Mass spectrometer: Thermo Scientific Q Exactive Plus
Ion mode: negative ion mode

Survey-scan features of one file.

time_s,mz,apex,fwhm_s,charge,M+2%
519,197.8082,7.9e4,8,-,-
520,345.0983,3.2e5,3,1,-
520,289.1660,2.1e5,3,1,-
521,389.1246,6.1e5,4,1,3
521,197.0822,1.6e5,4,1,-
522,519.3333,1.1e5,4,1,-
522,295.0827,8.5e4,3,-,-
523,343.0833,2.3e5,5,1,-
523,489.1620,7.9e4,4,1,-
524,1045.6065,1.5e5,6,-,-
524,497.3127,9.1e4,4,1,-
524,89.0246,9.0e5,2,-,-
524,199.0979,7.5e5,5,1,-
525,305.1511,3.2e5,3,1,-
525,155.1080,2.0e5,3,1,-
525,491.2293,1.6e5,3,1,-
525,389.1834,8.8e4,3,1,-
525,317.1510,9.5e5,3,1,3
525,1075.6341,9.0e5,3,1,18
526,999.5993,1.9e5,3,1,17
526,345.2286,1.6e5,13,1,-
526,243.1605,1.3e5,3,1,-
526,429.1956,8.6e4,4,1,-
527,466.2927,1.3e5,4,1,-
527,257.1399,2.5e5,3,1,-
528,459.1700,1.5e5,3,1,-
528,426.1961,1.2e5,5,1,-
529,245.1397,3.1e5,4,1,-
529,232.1016,2.7e5,4,1,-
529,1089.6133,1.3e5,6,1,-
529,313.1086,4.7e5,4,1,-
529,376.1041,2.1e5,4,1,-
530,473.2032,3.0e5,4,1,5
531,146.9661,6.5e5,5,-,-
531,514.2848,2.9e5,4,1,-
531,468.2507,1.6e5,3,1,-
531,443.1563,1.3e5,4,1,-
531,257.1300,1.2e5,3,1,-
531,391.1404,2.3e5,3,1,-
531,547.2952,1.1e5,8,1,-
531,273.1712,8.2e4,4,1,-
532,385.1694,7.3e5,4,1,4
533,1119.6611,7.0e5,3,1,20
533,519.2088,4.8e5,3,1,5
533,482.2876,2.7e5,7,1,5
533,431.2114,1.0e5,3,1,-
533,1043.6271,1.6e5,3,1,16
534,533.3126,1.1e5,6,1,-
534,597.2745,1.6e5,3,1,-
534,443.1750,1.2e5,6,1,-
534,359.1716,5.2e5,6,1,-
536,475.2341,1.2e5,3,1,-
536,609.3297,3.3e5,4,1,9
536,491.2291,2.2e5,3,1,-
536,265.1061,1.2e5,3,1,-
536,319.0802,9.1e4,3,1,-
536,459.1699,9.1e4,3,1,-
537,271.1556,1.4e5,5,1,-
537,533.1878,8.3e4,4,1,-
537,146.9661,6.2e5,6,-,-
537,319.1667,1.1e5,4,1,-
537,179.0352,9.9e4,5,-,-
538,351.1066,2.0e5,6,1,-
538,368.0966,1.5e5,3,1,-
538,1133.6408,1.4e5,6,1,21
538,449.1933,1.1e5,15,1,-
538,346.1146,9.2e4,6,1,-
538,239.1292,9.1e4,5,1,-
538,1163.6880,7.0e5,3,1,23
539,315.1242,3.9e5,3,1,-
539,1087.6341,1.5e5,3,1,18
539,191.0353,1.3e5,4,1,-
539,529.3389,8.6e4,8,1,-
540,431.2116,8.4e4,3,1,-
541,429.1954,3.6e5,3,1,-
541,313.1086,3.1e5,5,1,-
541,1177.6678,9.3e4,6,1,-
542,517.2296,2.5e5,3,1,-
542,317.1510,9.7e5,3,1,2
542,409.1906,2.3e5,3,1,-
542,501.2171,1.6e5,3,1,-
542,380.1468,9.0e4,3,1,-
543,487.1828,1.2e5,4,1,-
543,266.6069,8.5e4,11,2,-
543,498.2251,6.1e5,3,1,5
543,377.0705,3.9e5,5,1,4
543,245.1398,1.8e5,3,1,-
543,517.3175,8.3e4,4,1,-
544,563.2350,6.2e5,4,1,6
544,146.9661,5.7e5,2,-,-
544,447.2063,1.8e5,4,1,-
545,187.8613,3.0e5,113,-,-
545,189.8584,1.7e5,118,-,-
546,357.1019,3.7e5,4,1,4
546,1131.6619,1.3e5,3,1,20
546,555.1911,4.0e5,3,1,-
546,327.2181,1.6e5,20,-,-
547,146.9662,6.1e5,3,-,-
547,385.1695,3.2e5,6,1,5
547,485.2221,1.7e5,4,1,-
548,331.1191,6.3e5,4,1,2
548,597.2744,2.4e5,4,1,-
548,489.3226,9.8e4,4,1,-
548,393.1953,9.8e4,6,1,-
548,303.0878,7.9e4,4,-,-
549,487.2376,7.0e5,3,1,3
550,146.9661,6.5e5,5,-,-
550,377.0704,4.1e5,3,1,-
550,475.2682,2.4e5,3,1,9
550,470.2762,2.3e5,3,1,-
550,492.2972,1.0e5,3,1,-
550,321.1822,5.9e5,5,1,-
550,382.1624,5.5e5,3,1,-
550,367.1878,4.6e5,5,1,-
550,162.8393,1.1e5,41,-,-
550,644.3391,1.1e5,17,1,-
550,160.8422,1.1e5,55,-,-
550,384.1782,1.0e5,5,1,-
550,387.1543,1.0e5,3,1,-
550,499.3286,9.4e4,3,1,-
550,291.1719,9.3e4,5,1,-
550,404.1830,9.0e4,3,1,-
551,259.1819,4.6e5,5,1,-
551,303.1719,1.6e5,5,1,-
551,1175.6887,8.6e4,3,1,19
552,498.2252,5.0e5,3,1,-
552,398.1647,3.2e5,5,1,-
552,643.3353,2.7e5,18,-,-
552,561.2557,2.4e5,3,1,-
552,459.2255,2.3e5,6,1,-
552,514.2849,1.4e5,3,1,-
552,253.0511,1.1e5,4,-,-
552,370.0793,9.9e4,4,1,-
552,599.2872,8.5e4,3,1,-
553,146.9661,6.6e5,3,-,-
553,347.1981,2.2e5,3,1,14
553,395.2113,1.5e5,3,1,-
554,497.3126,1.7e5,4,1,-
554,393.2051,1.1e5,4,1,-
554,467.2650,9.1e4,4,1,-
554,281.1034,7.3e5,3,1,-
554,531.2090,1.1e5,4,1,-
554,213.0925,1.1e5,5,1,-
554,624.2513,8.1e4,3,1,-
555,607.2614,7.3e5,4,1,7
555,201.1136,2.8e5,5,1,-
555,350.0130,1.5e5,6,1,-
555,129.9759,9.7e4,145,-,-
555,325.2025,9.4e4,7,1,-
555,464.0994,1.4e5,4,1,-
555,101.9809,1.2e5,30,-,-
556,146.9661,6.0e5,2,-,-
556,193.0906,1.2e5,5,-,-
556,255.0667,1.9e5,4,1,-
556,371.1715,1.4e5,3,1,-
556,517.3175,9.0e4,3,1,-
557,431.2112,1.8e5,3,1,-
557,393.1945,1.1e5,3,1,-
557,357.1923,9.7e4,5,1,-
558,364.1408,1.4e5,4,1,-
558,301.1449,9.3e5,3,1,2
558,297.1348,4.7e5,4,1,-
558,317.1974,3.2e5,3,1,-
558,500.2695,2.9e5,3,1,-
558,237.0772,1.4e5,4,-,-
558,317.1434,1.2e5,3,1,-
558,347.1506,1.1e5,4,1,-
559,323.6228,2.7e5,3,2,-
560,624.3489,9.7e4,3,-,-
560,146.9661,6.0e5,6,-,-
560,269.1763,2.7e5,4,1,-
561,470.2300,8.7e5,4,1,5
561,418.2141,3.2e5,4,1,4
561,347.1980,1.5e5,3,1,-
561,533.2259,8.3e4,4,1,-
561,605.2816,2.3e5,3,1,-
562,493.1508,5.2e5,3,1,6
563,89.0245,9.5e5,3,-,-
563,387.1088,5.7e5,3,1,-
563,257.0823,1.8e5,4,1,-
564,651.2872,7.2e5,3,1,8
564,521.2397,2.1e5,3,1,-
564,538.2299,2.0e5,4,1,-
564,575.2348,1.0e5,4,1,-
565,623.3453,3.7e5,3,1,7
565,163.0402,3.7e5,4,1,-
565,390.0834,3.3e5,4,1,-
565,357.1559,3.3e5,3,1,-
565,412.1042,1.2e5,4,1,-
565,165.0557,1.1e5,6,-,-
565,583.2948,1.0e5,5,1,-
565,349.1772,2.0e5,4,1,5
565,466.2020,8.1e4,3,1,-
566,432.2426,1.7e5,3,1,-
566,489.3225,9.9e4,4,1,-
567,445.1903,6.0e5,3,1,4
567,531.2999,1.6e5,4,1,-
567,393.1953,1.7e5,4,1,-
567,503.2324,1.2e5,3,1,-
567,239.0927,1.2e5,4,1,-
567,303.2179,1.0e5,8,1,-
567,465.1451,8.6e4,11,1,-
568,529.2671,3.2e5,6,1,-
568,503.3380,3.1e5,4,1,-
568,533.2259,1.9e5,6,1,-
568,151.0401,8.9e4,5,-,-
569,654.3147,2.7e5,4,1,-
569,613.3012,1.0e5,5,1,-
570,467.2650,2.8e5,4,1,-
570,1185.6840,2.6e5,3,1,-
570,421.2597,2.4e5,4,1,-
570,605.3405,1.4e5,3,1,-
571,589.3038,3.2e5,4,1,-
571,649.3082,2.3e5,3,1,-
571,527.3229,1.0e5,11,1,-
571,615.3162,4.9e5,4,1,8
571,629.3116,2.5e5,4,1,36
571,373.1872,2.3e5,5,1,-
571,678.3507,2.2e5,4,1,-
571,661.3225,1.9e5,4,1,10
571,693.2601,1.8e5,4,1,26
571,678.3120,1.5e5,6,1,11
572,512.2696,3.5e5,4,1,-
572,271.1554,9.0e4,5,1,-
573,537.1805,7.5e5,3,1,4
573,315.1277,1.2e5,21,2,-
573,695.3136,8.7e5,3,1,8
573,431.2112,1.7e5,3,1,-
573,359.2079,1.3e5,7,1,-
573,345.2286,1.1e5,20,1,-
573,712.3031,9.6e4,3,1,-
573,619.2601,9.4e4,4,1,-
574,475.2341,1.3e5,4,1,-
574,464.2770,2.2e5,4,1,-
576,407.2805,9.7e5,3,1,4
576,453.2860,7.0e5,5,1,4
576,327.1817,3.9e5,4,1,-
576,295.1554,1.1e5,4,1,-
576,567.3000,3.7e5,7,-,-
576,316.1354,1.3e5,31,-,-
576,530.2796,9.7e4,3,1,-
577,477.2498,1.4e5,3,1,-
577,349.2135,2.7e5,3,1,-
577,395.2191,1.2e5,3,1,-
578,432.2428,9.0e4,4,1,-
578,327.0878,8.9e5,3,1,2
578,428.2115,3.9e5,4,1,3
578,499.3282,2.6e5,4,1,5
578,163.0402,2.1e5,4,1,-
578,390.0834,1.8e5,3,1,-
578,412.1043,8.9e4,3,1,-
579,493.1509,4.8e5,4,1,7
579,273.1712,2.3e5,19,1,-
579,693.3344,1.6e5,3,1,-
579,511.3281,1.6e5,4,1,-
579,529.3389,1.5e5,4,1,-
579,536.3235,1.5e5,6,-,-
579,281.1034,1.1e5,4,1,-
580,415.1797,1.2e5,4,1,-
580,213.1136,8.5e4,6,1,-
580,146.9661,5.8e5,5,-,-
580,413.2008,2.0e5,4,1,-
581,739.3400,6.5e5,3,1,11
581,313.1086,1.2e5,4,1,-
581,457.2271,1.1e5,3,1,-
582,663.2876,8.8e4,4,1,-
583,422.1859,4.2e5,4,1,4
583,605.2990,1.3e5,4,1,-
584,568.2954,1.6e5,4,1,-
584,383.1539,1.3e5,3,1,-
585,89.0246,8.6e5,2,-,-
585,371.1714,2.8e5,6,1,-
585,527.3233,1.0e5,5,1,-
586,737.3608,1.5e5,3,1,-
586,271.1556,8.6e4,4,1,-
586,301.2024,1.5e5,5,1,-
587,429.1948,1.8e5,3,1,-
587,307.0729,1.2e5,3,1,-
588,513.3440,1.3e5,3,1,-
588,623.3456,1.0e5,6,-,-
589,783.3889,5.7e5,3,1,11
589,475.2342,3.0e5,3,1,5
589,146.9661,5.9e5,15,-,-
589,499.3282,1.4e5,4,1,-
589,343.0826,1.1e5,3,1,-
590,89.0246,9.1e5,4,-,-
590,327.2180,1.2e5,6,1,-
590,545.2794,1.1e5,4,1,-
590,190.9287,6.5e5,92,1,-
590,207.9189,1.3e5,30,-,-
590,185.9498,8.2e4,32,-,-
590,149.0609,8.1e4,6,-,-
591,485.2215,2.7e5,4,1,-
591,429.2040,1.3e5,3,1,21
591,383.1716,1.1e5,5,1,-
592,445.1904,3.2e5,4,1,3
592,405.2649,3.8e5,3,1,-
592,451.2704,2.3e5,3,1,-
592,505.2083,8.7e4,3,1,-
593,497.3124,1.3e5,5,1,-
593,781.4093,1.2e5,4,1,-
593,442.1907,8.9e4,4,1,-
594,407.2805,6.0e5,5,1,4
594,453.2860,4.2e5,5,1,4
594,423.2753,6.6e5,3,1,4
594,432.2426,4.3e5,4,1,5
595,359.1714,9.7e5,4,1,3
595,463.2087,1.1e5,4,1,-
596,827.4161,5.3e5,3,1,12
596,468.2143,1.5e5,4,1,-
596,517.3174,3.2e5,4,1,-
596,569.2032,8.3e4,3,1,-
597,214.1451,2.7e5,4,1,-
597,567.2997,1.8e5,4,1,-
597,371.2441,1.1e5,5,1,-
598,383.1536,2.0e5,3,1,5
598,249.1135,1.6e5,4,1,-
598,531.3000,1.1e5,5,1,-
598,589.3038,9.2e4,3,1,-
599,412.1802,5.1e5,4,1,3
599,467.2651,1.3e5,6,1,-
599,825.4371,1.1e5,3,1,-
599,421.2598,9.2e4,11,-,-
600,401.1641,1.8e5,6,1,-
600,451.2704,1.5e5,4,1,-
600,443.1748,2.7e5,3,1,-
600,493.1507,2.3e5,7,-,-
600,545.2795,1.6e5,4,1,-
602,871.4688,4.8e5,3,1,13
603,273.1711,9.3e4,4,-,-
603,535.3754,1.4e5,3,1,-
603,487.3064,8.8e4,3,1,-
604,468.2141,2.5e5,3,1,5
604,431.2110,9.7e4,3,1,-
605,513.3435,3.8e5,5,1,7
605,507.2036,1.3e5,4,1,-
605,469.2807,8.5e5,3,1,5
605,423.2752,3.9e5,3,1,5
606,869.4904,1.6e5,3,1,-
606,229.0507,8.9e4,4,1,-
606,214.1451,4.3e5,7,1,-
607,391.2492,1.2e5,4,1,-
608,915.4975,4.2e5,3,1,15
608,291.1717,1.4e5,5,1,-
608,146.9660,7.8e5,11,-,-
608,475.2679,5.8e5,4,1,6
608,470.2757,3.9e5,3,1,5
608,815.5918,3.5e5,3,1,16
608,492.2973,3.3e5,3,1,8
608,491.2865,2.5e5,20,-,-
608,443.2569,1.8e5,4,1,32
608,492.2585,1.6e5,3,1,-
608,659.3300,1.5e5,24,1,-
608,543.2549,8.5e4,3,1,-
609,536.3230,8.5e4,3,-,-
609,257.0823,3.3e5,4,1,-
610,504.2930,2.7e5,3,1,-
610,281.0884,3.6e5,4,1,7
610,475.2341,9.2e4,4,1,-
610,489.3225,9.0e4,4,1,-
610,235.0830,8.6e4,4,-,-
611,225.1135,7.9e5,4,1,-
611,470.2299,4.5e5,3,1,5
611,181.1236,3.1e5,4,1,-
611,341.1971,1.1e5,7,1,-
612,146.9660,5.6e5,2,-,-
612,450.2977,8.5e4,6,1,-
612,385.1871,5.1e5,6,1,-
612,393.2649,1.5e5,4,1,-
613,959.5085,3.5e5,4,1,14
613,431.1826,1.4e5,5,1,-
614,605.2987,4.8e5,4,1,-
614,529.2846,4.3e5,4,1,-
614,505.2450,2.0e5,4,1,-
615,350.1646,4.6e5,4,1,4
615,547.2949,9.6e4,5,1,-
615,381.2286,2.4e5,5,1,-
616,492.2948,8.5e4,8,-,-
617,531.3000,1.3e5,4,1,-
618,467.2652,4.0e5,5,1,-
618,511.3279,3.3e5,3,1,-
618,290.1435,1.7e5,8,1,-
618,475.2682,1.4e5,3,1,-
618,567.3000,1.2e5,7,1,-
618,271.0615,2.1e5,4,1,-
619,146.9661,5.9e5,9,-,-
619,354.0808,1.2e5,4,1,-
619,421.2598,3.5e5,4,1,-
619,1003.5362,3.1e5,3,1,17
619,607.3143,1.3e5,3,1,-
619,163.0402,1.1e5,5,1,-
619,178.9780,9.8e4,501,-,-
620,359.2079,8.0e4,8,-,-
620,517.2843,1.7e5,4,1,-
620,565.2842,9.9e4,3,1,-
620,499.3284,8.5e4,4,1,-
620,450.2976,1.7e5,3,1,-
620,569.3157,8.7e4,4,1,-
621,214.1452,4.5e5,4,1,-
621,413.2007,1.3e5,4,1,-
